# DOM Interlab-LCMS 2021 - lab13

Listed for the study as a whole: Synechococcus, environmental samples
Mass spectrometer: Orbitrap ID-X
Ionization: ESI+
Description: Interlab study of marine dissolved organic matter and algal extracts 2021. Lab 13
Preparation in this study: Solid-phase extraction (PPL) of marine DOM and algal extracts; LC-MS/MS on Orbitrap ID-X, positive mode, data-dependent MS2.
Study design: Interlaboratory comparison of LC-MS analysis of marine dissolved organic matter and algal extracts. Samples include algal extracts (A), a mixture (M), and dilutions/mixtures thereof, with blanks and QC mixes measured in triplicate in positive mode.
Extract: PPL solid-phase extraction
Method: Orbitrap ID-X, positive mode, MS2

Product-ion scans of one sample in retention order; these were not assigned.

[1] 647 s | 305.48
Large: [154.28	206.33	224.36	241.38	242.39	256.42	287.45	305.48	305.51]
Medium: [173.54	178.31	245.36	245.40	273.42]

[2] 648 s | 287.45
Large: [153.28	177.30	205.33	223.35	241.38	287.45]
Medium: [97.16	113.17	125.18	135.25	159.27	163.27	187.30	239.40]

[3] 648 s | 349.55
Large: [213.34	215.36	297.48	315.51	333.54]
Medium: [173.30	173.55	259.39	269.46	273.42	287.49	316.51	319.47	333.50]

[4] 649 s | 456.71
Large: [123.20	151.23	173.54	315.47	329.50	347.49	357.52	375.55	389.58	407.57	407.61	421.64	439.67	456.82]

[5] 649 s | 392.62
Large: [111.15	143.21	151.22	183.28	215.34	375.55]
Medium: [123.20	137.20	179.28	187.28	295.27	315.47	329.50	343.49]

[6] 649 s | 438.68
Large: [173.54	297.44	329.46	329.50	343.53	357.52	361.52	361.56	371.55	389.54	389.58	403.61	421.60	421.64]

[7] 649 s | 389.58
Large: [69.14	81.15	95.18	121.22	297.44	315.47	327.61	329.50	357.52	371.55	373.57	389.54	389.58	389.62]

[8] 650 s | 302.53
Large: [189.35	253.43]
Medium: [57.09	81.15	95.18	97.16	111.19	123.24	135.25	207.38	225.41	235.40	254.44	302.58]

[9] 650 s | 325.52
Large: [81.15	95.18	109.21	121.22	123.20	173.54	215.36	243.38	247.41	265.44	275.44	275.47	293.47	307.53]

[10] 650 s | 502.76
Large: [81.15	109.17	109.21	119.20	125.18	135.21	177.27	453.66	467.70	471.71	485.70	485.73	502.74	502.78]

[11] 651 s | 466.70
Large: [104.21	184.26	357.52	371.55	385.55	389.58	399.58	417.60	417.64	431.63	431.67	449.66	449.70	466.71]

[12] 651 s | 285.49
Large: [249.43	253.43	285.49]
Medium: [81.15	93.16	95.18	107.19	119.20	133.23	175.32	189.35	221.37	225.41	267.46]

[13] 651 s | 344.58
Large: [81.15	95.18	107.19	109.21	139.18	151.23	231.40	249.43	259.43	277.45	295.48	309.51	313.51	327.54]

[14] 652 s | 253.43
Large: [179.28	225.41	253.43]
Medium: [81.15	93.16	95.18	109.21	119.20	133.23	137.20	175.32	211.38	221.34	221.37]

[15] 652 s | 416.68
Large: [275.44	317.49	349.55]
Medium: [109.21	173.54	219.39	289.47	318.49	335.52	367.54	367.58	399.58	399.61	416.62]

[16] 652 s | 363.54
Large: [107.19	225.35	243.38	271.40	285.43	287.45	303.46	313.45	313.49	331.48	331.52	347.53	363.54	363.58]

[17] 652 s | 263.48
Large: [57.13	71.16	89.15	151.25]
Medium: [107.18	130.22	133.22]
Small: [263.43]

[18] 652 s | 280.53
Large: [57.13	71.16	89.15	151.25]
Medium: [133.22	263.48]
Small: [107.18	130.22	239.40	249.40	280.37]

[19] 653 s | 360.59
Large: [251.41	279.44]
Medium: [223.39	233.38	252.42	261.41	280.44	293.47	311.49	360.70]
Small: [195.33	215.36	329.50	343.53]

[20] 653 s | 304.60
Large: [91.14	212.45	304.60]
Medium: [58.12]
Small: [213.45]

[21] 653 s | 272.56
Large: [95.18	240.43	272.56]
Medium: [57.13	69.14	81.15	83.17	97.20	109.21	121.22	135.25	177.34	194.38	222.41]

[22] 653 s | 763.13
Large: [455.69	465.69	473.72	483.72	484.72	501.74	502.75]
Medium: [173.54	191.30	437.67	728.06	746.08	747.09	763.12]

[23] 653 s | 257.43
Large: [95.18	161.29	179.32	189.32	207.34	243.40]
Medium: [81.15	105.17	119.20	123.20	133.23	137.27	147.26	171.29]

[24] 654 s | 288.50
Large: [57.13	74.13	85.15	193.35	221.37	239.40	288.58]
Medium: [83.17	101.12	106.19	119.20	137.23	175.32	253.43]

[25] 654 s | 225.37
Large: [55.11	67.12	81.15	93.16	95.18	105.17	118.10	119.20	123.20	161.29	171.29	179.32	189.31	225.42]

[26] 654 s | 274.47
Large: [161.29	179.32	207.34	243.40]
Medium: [81.15	95.18	119.20	123.20	133.23	171.29	189.32	239.40	257.43	274.55]

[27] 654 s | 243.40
Large: [81.15	95.18	119.20	123.20	133.23	161.29	171.29	179.32	189.31	207.34	225.37	243.40]
Medium: [105.17	137.27]

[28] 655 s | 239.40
Large: [57.13	85.15	95.18	119.20	123.20	147.26	161.29	165.29	179.32	189.31	193.35	207.34	221.37	239.40]

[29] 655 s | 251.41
Large: [173.30	219.36]
Medium: [131.22	145.25	191.33]
Small: [67.12	81.15	95.18	107.19	119.20	121.22	147.26	158.27	251.41]

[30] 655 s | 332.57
Large: [237.42	265.44	283.47	284.58	332.65]
Medium: [81.15	95.18	195.37	219.39	251.45	271.46	273.42	297.50	315.51]

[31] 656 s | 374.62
Large: [229.39	247.41	261.44	275.44	293.47	307.49	325.52]
Medium: [95.18	107.19	115.15	187.33	211.36	248.42	257.41]

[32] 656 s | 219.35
Large: [131.22	145.25	173.30	219.36]
Medium: [105.17	107.19	117.19	119.20	121.22	158.27	159.27	191.33	219.32	219.39]

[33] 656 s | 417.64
Large: [95.18	111.15	121.22	129.18	147.21	173.54	183.28	201.31	297.44	325.47	401.59	401.62	417.60	417.64]

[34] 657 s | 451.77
Large: [268.53	451.77]
Medium: [269.53]
Small: [403.57	403.61	417.64	435.63	435.67]

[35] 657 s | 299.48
Large: [57.13	207.34	249.40	258.54	281.45	282.56]
Medium: [69.14	95.18	109.21	165.25	165.29	250.40	263.46	299.46]

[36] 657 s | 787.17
Large: [173.54]
Medium: [95.14	125.54	147.23	159.24	161.26	221.34	240.32	333.54	349.47	417.69	544.77	571.76	787.12]

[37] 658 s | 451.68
Large: [268.53]
Medium: [269.53	403.58	417.64	435.67	451.68	451.77]
Small: [104.21	109.17	119.20	333.54	357.56	403.61	435.63]

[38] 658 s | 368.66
Large: [71.16	89.15	133.22	288.58	351.62	368.61]
Medium: [177.29	239.39	270.55	273.42	289.58	291.45	319.47	352.63]

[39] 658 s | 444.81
Large: [95.18	100.21	107.19	109.21	123.20	136.20	144.24	236.38	397.59	411.62	415.59	415.62	429.62	429.65]

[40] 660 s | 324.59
Large: [71.16	89.15	109.21	133.22	172.30	173.54	195.32	261.41	265.44	293.47	307.55]
Medium: [81.15	219.36	275.44]

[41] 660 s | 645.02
Large: [211.41	285.53	303.55]
Medium: [81.15	85.11	95.18	109.21	127.16	145.19	163.22	173.54	229.44	286.53	304.56]

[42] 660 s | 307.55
Large: [71.16	89.15	133.22	195.32	307.49]
Medium: [93.16	95.18	109.21	229.39	247.45	275.44	289.47	289.50	307.53]

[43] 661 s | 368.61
Large: [89.15	288.58	289.58	351.62	368.61]
Medium: [71.16	133.22	163.24	173.54	259.39	270.55	287.41	291.45	319.47]

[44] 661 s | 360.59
Large: [251.41	261.41	293.47]
Medium: [219.36	233.38	237.38	252.42	262.41	279.44	294.47	311.49	325.52]
Small: [95.14	329.52]

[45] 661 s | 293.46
Large: [215.36	219.36	233.38	261.41	293.47]
Medium: [67.12	81.15	95.14	95.18	107.16	121.18	135.18	147.23	173.30]

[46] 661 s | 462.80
Large: [104.21	462.80]
Medium: [132.23	173.27]
Small: [95.18	109.21	385.58	413.61	427.63	430.73	431.63	445.66	445.70	462.68]

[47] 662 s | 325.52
Large: [215.36	233.38	251.41	261.41	265.44	293.47]
Medium: [81.15	95.14	95.18	121.18	207.31	219.36	262.41	294.47]

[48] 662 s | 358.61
Large: [87.13	245.43	263.46	273.46	291.48	292.49	298.61	299.46	309.51	341.57	358.69]
Medium: [95.18	109.21	327.48]

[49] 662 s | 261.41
Large: [135.18	173.27	173.55	201.33	219.36	261.41	261.44]
Medium: [145.24	159.24	173.30	187.30	201.29	215.36	229.35]

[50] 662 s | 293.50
Large: [81.15	215.36	219.36	233.38	261.41	293.46]
Medium: [95.18	121.18	131.22	147.23	173.30	187.33	197.33	275.47]

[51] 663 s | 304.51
Large: [111.15	167.31	195.33	223.35	241.38	255.41]
Medium: [81.15	107.19	145.25	149.28	159.27	177.30	205.33	304.60]

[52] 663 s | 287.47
Large: [81.15	111.15	149.28	167.31	177.30	195.33	205.33	223.35	241.38]
Medium: [83.13	95.18	107.19	159.27	187.30]

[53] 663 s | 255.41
Large: [81.15	83.13	95.18	107.19	111.15	149.28	167.31	177.30	195.33	205.33	223.35	241.38]
Medium: [145.25	159.27]

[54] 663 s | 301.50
Large: [81.15	95.18	173.30	191.33	223.39]
Medium: [67.12	93.16	107.19	109.21	125.18	131.22	147.26	149.28	253.43]

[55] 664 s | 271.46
Large: [175.32	193.35	203.34	221.37	257.43]
Medium: [93.16	95.18	119.20	137.23	185.32	239.40	253.43	271.40	271.44]

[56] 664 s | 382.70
Large: [115.23	117.21	149.21	173.33	199.33	287.45	305.48	333.50	347.53	365.56	365.65]
Medium: [109.21	231.37	273.42]

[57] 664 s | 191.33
Large: [93.16	107.19	131.22	135.25	173.30	191.30	191.33	191.37]
Medium: [81.15	91.14	105.17	119.20	121.22	145.24]

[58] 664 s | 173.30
Large: [131.22	173.27	173.30]
Medium: [71.12	81.15	86.18	91.14	105.17	117.19	119.20	145.24	146.84	173.34	173.54]

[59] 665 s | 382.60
Large: [115.23	117.21	149.21	173.33	199.33	365.65]
Medium: [129.22	173.54	273.42	287.45	305.48	315.47	333.50	365.56]

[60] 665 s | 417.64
Large: [201.31	401.61]
Medium: [111.15	129.18	183.28	273.44	417.60	417.64]
Small: [101.16	113.17	147.21	255.41]
